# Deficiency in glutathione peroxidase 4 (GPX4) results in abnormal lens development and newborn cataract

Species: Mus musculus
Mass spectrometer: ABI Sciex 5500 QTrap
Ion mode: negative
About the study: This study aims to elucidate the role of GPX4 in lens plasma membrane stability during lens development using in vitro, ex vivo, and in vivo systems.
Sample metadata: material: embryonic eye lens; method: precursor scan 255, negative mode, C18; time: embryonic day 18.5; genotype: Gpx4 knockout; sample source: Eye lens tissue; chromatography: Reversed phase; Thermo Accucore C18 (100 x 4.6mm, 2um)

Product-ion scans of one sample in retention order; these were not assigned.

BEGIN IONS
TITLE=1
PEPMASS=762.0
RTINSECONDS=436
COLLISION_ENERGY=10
348.9 305
537.8 305
547.9 314
561.6 527
563.6 906
597.9 351
681.9 509
741.9 333
761.9 342
762.3 999
END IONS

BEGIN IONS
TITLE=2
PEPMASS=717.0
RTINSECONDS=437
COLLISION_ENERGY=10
385.0 222
387.0 266
490.9 274
508.9 229
579.0 281
596.9 377
636.9 392
676.9 533
696.9 252
716.9 999
END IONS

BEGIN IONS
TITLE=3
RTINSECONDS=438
322.2 274
340.3 226
354.0 242
359.0 999
370.5 354
379.4 532
382.4 322
399.0 967
418.9 612
778.2 660
END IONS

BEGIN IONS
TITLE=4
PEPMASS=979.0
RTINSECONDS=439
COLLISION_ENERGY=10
311.0 765
454.9 383
516.9 383
579.0 701
733.0 510
794.8 531
838.8 510
898.9 553
958.8 999
978.8 510
END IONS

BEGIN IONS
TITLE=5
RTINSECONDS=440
358.7 866
402.9 400
424.1 500
461.5 599
473.7 899
498.4 733
512.2 333
529.0 999
745.2 333
760.2 500
END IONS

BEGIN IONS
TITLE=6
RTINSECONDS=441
301.3 843
321.0 999
341.4 533
358.9 400
393.2 222
419.0 866
427.6 222
577.5 466
778.1 599
805.4 222
END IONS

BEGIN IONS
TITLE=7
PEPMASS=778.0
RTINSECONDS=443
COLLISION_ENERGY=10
255.2 530
385.9 386
480.3 386
494.0 431
522.0 500
717.9 477
718.4 711
757.9 484
777.9 999
778.3 492
END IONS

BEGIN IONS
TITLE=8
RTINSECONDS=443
322.8 432
346.8 675
359.0 405
385.6 270
426.2 918
454.9 999
528.3 243
744.6 135
750.8 189
802.0 486
END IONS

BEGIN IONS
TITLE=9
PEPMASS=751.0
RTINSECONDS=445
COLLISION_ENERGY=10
323.0 237
339.0 250
506.9 393
526.9 300
544.9 244
546.9 269
567.0 350
627.0 281
650.9 450
750.9 999
END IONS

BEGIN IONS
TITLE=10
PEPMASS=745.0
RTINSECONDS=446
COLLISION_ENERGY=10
309.3 558
462.9 351
496.9 342
501.0 459
541.0 405
565.0 414
598.9 360
624.9 369
664.9 342
744.9 999
END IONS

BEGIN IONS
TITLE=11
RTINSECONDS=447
302.8 486
317.9 324
339.1 945
359.0 891
398.9 999
424.0 459
449.3 378
532.4 405
703.7 945
806.0 351
END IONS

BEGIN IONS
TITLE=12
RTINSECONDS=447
301.2 166
318.3 999
405.9 291
424.0 354
447.2 208
453.8 208
465.7 187
496.1 312
515.8 208
804.4 208
END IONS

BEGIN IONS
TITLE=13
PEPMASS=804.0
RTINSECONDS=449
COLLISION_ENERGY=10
281.3 434
418.1 510
503.0 554
506.2 402
599.9 521
699.9 391
703.9 467
744.4 999
784.0 445
803.9 815
END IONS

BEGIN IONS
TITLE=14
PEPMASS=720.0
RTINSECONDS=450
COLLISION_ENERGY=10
303.0 228
307.0 198
335.0 220
363.0 404
516.0 242
531.9 206
599.9 250
679.9 294
700.0 521
719.9 999
END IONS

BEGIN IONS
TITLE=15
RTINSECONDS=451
322.0 400
342.8 466
359.1 999
373.4 333
397.5 466
420.5 533
443.7 466
512.2 466
778.8 333
804.0 400
END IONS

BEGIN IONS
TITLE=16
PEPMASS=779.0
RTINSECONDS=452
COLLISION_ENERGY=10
446.9 375
467.0 365
468.9 394
531.0 365
550.8 432
594.9 413
612.9 375
615.0 528
738.9 490
778.9 999
END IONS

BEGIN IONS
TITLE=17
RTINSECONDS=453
301.7 418
321.2 627
328.4 535
340.5 372
358.6 999
378.2 349
392.1 325
404.0 558
427.9 465
434.8 580
END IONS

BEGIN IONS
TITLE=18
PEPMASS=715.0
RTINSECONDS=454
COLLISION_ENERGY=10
221.2 564
231.1 442
471.0 564
490.9 999
530.9 762
551.0 450
570.9 328
674.9 564
694.9 549
714.9 953
END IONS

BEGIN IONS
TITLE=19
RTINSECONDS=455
319.8 245
342.6 315
359.7 631
399.2 263
403.0 210
410.5 280
418.9 175
475.0 315
691.2 579
778.8 999
END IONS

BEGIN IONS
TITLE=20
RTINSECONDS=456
304.0 500
314.4 541
358.9 999
402.9 749
474.2 541
514.6 500
540.7 500
558.0 500
618.0 500
778.3 541
END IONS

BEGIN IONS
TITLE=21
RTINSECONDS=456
301.1 419
320.9 322
394.0 580
404.9 999
418.2 548
468.5 387
492.4 322
532.2 548
718.5 548
779.0 226
END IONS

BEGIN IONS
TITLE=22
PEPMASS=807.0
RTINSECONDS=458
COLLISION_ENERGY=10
426.9 888
454.9 500
483.0 599
493.0 611
520.9 710
582.9 633
602.9 710
726.9 611
786.9 611
806.9 999
END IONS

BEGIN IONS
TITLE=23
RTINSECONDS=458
301.4 391
314.1 500
341.0 869
358.3 999
399.4 261
428.7 239
455.5 261
525.0 391
778.6 282
807.0 456
END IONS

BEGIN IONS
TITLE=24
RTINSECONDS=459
320.3 473
339.0 315
342.9 552
358.4 999
379.1 683
418.0 710
447.0 552
515.0 394
592.8 394
750.8 683
END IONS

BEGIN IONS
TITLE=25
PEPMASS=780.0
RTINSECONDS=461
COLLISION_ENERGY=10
374.0 477
462.9 533
530.1 500
535.9 455
545.9 544
635.9 444
679.9 455
739.9 755
759.9 999
779.9 977
END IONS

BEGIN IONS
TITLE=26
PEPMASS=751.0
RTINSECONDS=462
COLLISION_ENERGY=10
461.0 458
482.9 324
499.0 391
546.9 474
566.9 435
591.0 430
606.9 402
710.8 357
730.9 441
750.8 999
END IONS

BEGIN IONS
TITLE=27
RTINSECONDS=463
322.4 244
339.2 341
350.9 341
358.2 999
368.0 317
378.0 682
398.8 244
719.0 779
745.4 292
806.8 268
END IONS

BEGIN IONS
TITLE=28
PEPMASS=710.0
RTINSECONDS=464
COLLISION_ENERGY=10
317.1 307
352.9 284
370.0 363
402.1 556
425.0 307
565.9 318
569.9 443
669.8 318
689.9 840
709.9 999
END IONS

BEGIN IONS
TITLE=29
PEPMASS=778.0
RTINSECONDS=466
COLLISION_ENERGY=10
255.2 446
398.0 338
437.9 378
464.0 385
553.9 405
697.9 405
718.4 938
737.9 459
757.9 810
777.9 999
END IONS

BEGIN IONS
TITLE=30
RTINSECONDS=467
301.1 428
313.8 380
341.5 380
358.8 999
378.9 428
387.0 642
393.3 619
471.0 428
480.9 404
540.9 619
END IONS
